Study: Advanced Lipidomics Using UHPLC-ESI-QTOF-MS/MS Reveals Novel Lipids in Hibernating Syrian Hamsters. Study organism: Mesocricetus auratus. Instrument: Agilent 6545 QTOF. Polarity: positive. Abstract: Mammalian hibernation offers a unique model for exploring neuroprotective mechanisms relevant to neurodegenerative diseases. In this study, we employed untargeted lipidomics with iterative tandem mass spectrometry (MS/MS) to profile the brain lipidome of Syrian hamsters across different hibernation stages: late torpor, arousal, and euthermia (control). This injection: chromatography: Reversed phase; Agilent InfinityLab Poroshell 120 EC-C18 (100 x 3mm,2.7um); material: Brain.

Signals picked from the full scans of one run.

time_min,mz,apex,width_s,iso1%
3.67,415.321,7.1e2,5,-
3.67,616.359,4.4e2,3,-
3.68,433.364,1.7e3,4,-
3.68,433.331,9.3e2,7,45
3.68,471.287,5.2e2,4,-
3.68,157.170,4.5e2,51,-
3.69,387.326,6.4e2,5,-
3.69,665.454,4.6e2,17,-
3.71,379.282,7.8e2,4,-
3.71,590.390,6.3e2,6,-
3.71,607.431,5.0e2,7,-
3.71,608.391,1.5e3,9,37
3.72,550.349,6.7e2,5,-
3.72,339.299,5.6e2,5,-
3.72,270.243,8.9e2,3,-
3.72,250.178,6.5e2,3,-
3.72,532.339,6.5e2,3,-
3.72,534.354,6.2e2,4,-
3.73,226.180,1.7e3,3,-
3.73,193.159,1.5e3,3,22
3.73,211.169,1.4e3,3,-
3.73,175.148,1.3e3,3,-
3.73,424.282,1.1e3,3,-
3.73,227.212,1.3e3,4,-
3.73,646.407,7.7e2,4,-
3.73,109.101,6.4e2,4,-
3.73,242.211,6.1e2,3,-
3.73,266.172,5.2e2,3,-
3.73,367.334,4.9e2,16,-
3.74,431.391,7.8e2,11,-
3.74,654.374,7.0e2,3,-
3.74,209.154,6.0e2,4,-
3.74,805.545,5.6e2,13,-
3.74,615.486,4.6e2,31,-
3.74,244.190,4.3e2,5,-
3.74,872.527,5.1e2,7,-
3.74,208.169,4.7e2,3,-
3.74,221.175,4.4e2,3,-
3.75,371.101,9.4e2,4,-
3.75,463.389,4.9e2,5,-
3.75,854.541,4.3e2,2,-
3.76,408.368,1.2e3,83,-
3.76,223.063,8.2e2,3,-
3.76,453.398,6.1e2,86,-
3.76,774.528,5.9e2,14,48
3.76,325.285,5.0e2,3,-
3.76,405.368,4.3e2,25,-
3.76,388.394,1.2e3,66,38
3.76,309.289,6.2e2,4,-
3.76,172.115,5.6e2,17,-
3.77,886.507,5.6e2,4,-
3.77,112.095,4.5e2,3,-
3.78,564.363,8.9e2,7,40
3.78,415.362,6.6e2,4,-
3.78,381.310,5.3e2,5,-
3.78,327.301,9.2e2,4,-
3.79,788.541,1.3e3,7,-
3.79,587.428,4.5e2,4,-
3.81,678.470,1.1e3,15,-
3.81,584.473,8.6e2,75,55
3.81,804.536,7.6e2,16,-
3.81,872.527,4.6e2,9,-
3.81,848.558,7.5e2,24,67
3.81,836.538,4.5e2,8,-
3.81,400.338,4.2e2,3,-
3.83,772.547,5.0e2,9,-
3.84,395.356,4.7e2,71,-
3.85,477.404,1.4e3,4,44
3.85,441.334,1.1e3,4,-
3.85,391.349,6.7e2,75,-
3.85,891.575,4.9e2,22,-
3.85,489.370,4.9e2,2,-
3.85,419.351,1.0e3,3,-
3.85,287.207,4.7e2,9,-
3.86,310.310,1.0e3,4,-
3.86,829.539,7.1e2,10,-
3.86,668.389,7.0e2,3,-
3.86,372.321,5.7e2,20,-
3.86,762.527,5.6e2,4,-
3.86,350.303,5.5e2,4,-
3.86,882.519,4.4e2,10,-
3.87,532.365,7.6e2,4,-
3.87,820.534,5.9e2,8,-
3.88,506.388,4.5e2,5,-
3.88,399.324,1.4e3,6,36
3.88,828.534,1.2e3,8,-
3.88,549.426,9.7e2,4,-
3.88,575.422,8.6e2,4,-
3.88,906.570,8.1e2,5,-
3.88,539.404,6.3e2,5,-
3.88,573.410,4.9e2,3,-
3.89,496.420,1.4e3,103,-
3.89,510.293,6.8e2,4,-
3.89,439.319,6.5e2,5,-
3.89,488.311,1.0e3,3,-
3.89,760.512,7.3e2,4,-
3.89,580.397,6.4e2,4,-
3.89,581.395,5.5e2,3,-
3.89,415.321,5.1e2,4,-
3.89,775.527,4.9e2,3,-
3.90,628.499,6.5e2,94,-
3.90,848.525,6.5e2,2,-
3.91,112.095,4.9e2,4,-
3.91,167.153,4.4e2,3,-
3.91,221.174,7.0e2,4,-
3.91,890.573,6.8e2,22,-
3.91,209.154,5.7e2,3,-
3.91,854.545,4.9e2,7,-
3.91,410.324,4.4e2,13,-
3.91,443.344,4.3e2,25,-
3.92,452.394,1.6e3,74,-
3.92,198.185,1.2e3,4,-
3.92,211.169,8.7e2,3,-
3.92,250.178,8.2e2,3,-
3.92,424.282,7.4e2,3,-
3.92,245.194,6.6e2,2,-
3.92,270.243,6.1e2,2,-
3.92,181.159,5.8e2,3,-
3.92,459.342,5.5e2,10,-
3.92,794.498,5.0e2,17,-
3.92,266.173,4.4e2,2,-
3.93,175.148,7.7e2,4,-
3.93,772.547,4.6e2,3,-
3.94,226.180,1.6e3,4,-
3.94,193.159,9.5e2,4,-
3.94,778.527,4.5e2,4,-
3.94,846.545,1.2e3,13,56
3.94,840.558,6.0e2,20,-
3.94,364.342,4.7e2,36,-
3.95,882.615,8.7e2,6,-
3.95,864.522,7.4e2,7,47
3.95,854.517,4.6e2,17,-
3.95,227.211,4.4e2,3,-
3.95,367.281,9.4e2,3,-
3.95,849.529,5.4e2,10,-
3.95,162.112,5.2e2,9,-
3.95,670.573,4.7e2,6,-
3.96,848.558,7.3e2,4,57
3.96,876.592,5.0e2,17,-
3.97,786.527,1.2e3,5,57
3.97,489.399,6.7e2,4,-
3.97,777.539,4.5e2,7,-
3.97,427.386,4.5e2,15,-
3.97,883.622,4.4e2,5,-
3.98,810.578,1.3e3,15,42
3.98,426.372,6.8e2,12,-
3.98,714.469,6.5e2,3,-
3.98,846.618,4.5e2,2,-
3.98,592.397,4.3e2,7,-
3.98,857.569,4.2e2,10,-
3.98,866.623,1.4e3,4,57
3.98,814.555,1.2e3,11,-
3.98,872.560,9.3e2,20,62
3.98,850.626,7.7e2,5,59
3.98,833.566,5.7e2,7,-
3.98,864.608,4.8e2,8,-
3.98,838.552,4.5e2,7,-
3.98,820.530,4.3e2,11,-
3.98,396.307,4.2e2,14,-
4.00,538.350,7.7e2,3,-
4.00,513.420,7.1e2,15,-
4.00,601.438,6.5e2,4,-
4.00,817.576,5.5e2,4,-
4.00,778.520,5.2e2,18,-
4.00,415.273,5.1e2,5,-
4.00,844.602,4.9e2,13,-
4.00,525.425,4.8e2,13,-
4.00,854.551,4.8e2,12,-
4.01,540.446,1.1e3,102,-
4.01,475.339,1.1e3,4,-
4.01,616.397,1.0e3,4,40
4.01,760.512,8.5e2,5,40
4.01,546.401,6.5e2,4,-
4.01,796.543,5.9e2,10,-
4.01,797.549,5.7e2,6,-
4.01,551.354,5.2e2,4,-
4.01,585.475,4.8e2,4,-
4.02,417.336,1.6e3,5,38
4.02,387.370,1.5e3,4,-
4.02,527.435,8.5e2,75,-
4.02,587.461,5.9e2,6,-
4.02,671.571,5.7e2,5,-
4.02,386.377,5.4e2,5,-
4.02,837.602,4.8e2,9,-
4.02,164.928,4.7e2,26,-
4.03,328.321,1.7e3,4,-
4.03,297.290,1.6e3,3,-
4.03,178.123,5.2e2,15,-
4.03,254.284,4.4e2,3,-
4.04,589.452,1.4e3,3,42
4.04,553.421,1.4e3,5,45
4.04,493.400,1.3e3,4,52
4.04,429.372,7.2e2,23,-
4.04,830.518,9.5e2,7,-
4.04,834.542,6.0e2,13,-
4.04,479.384,5.6e2,6,-
4.05,341.316,1.8e3,4,30
4.05,810.525,8.3e2,6,-
4.05,672.524,4.7e2,31,-
4.05,294.206,4.6e2,22,-
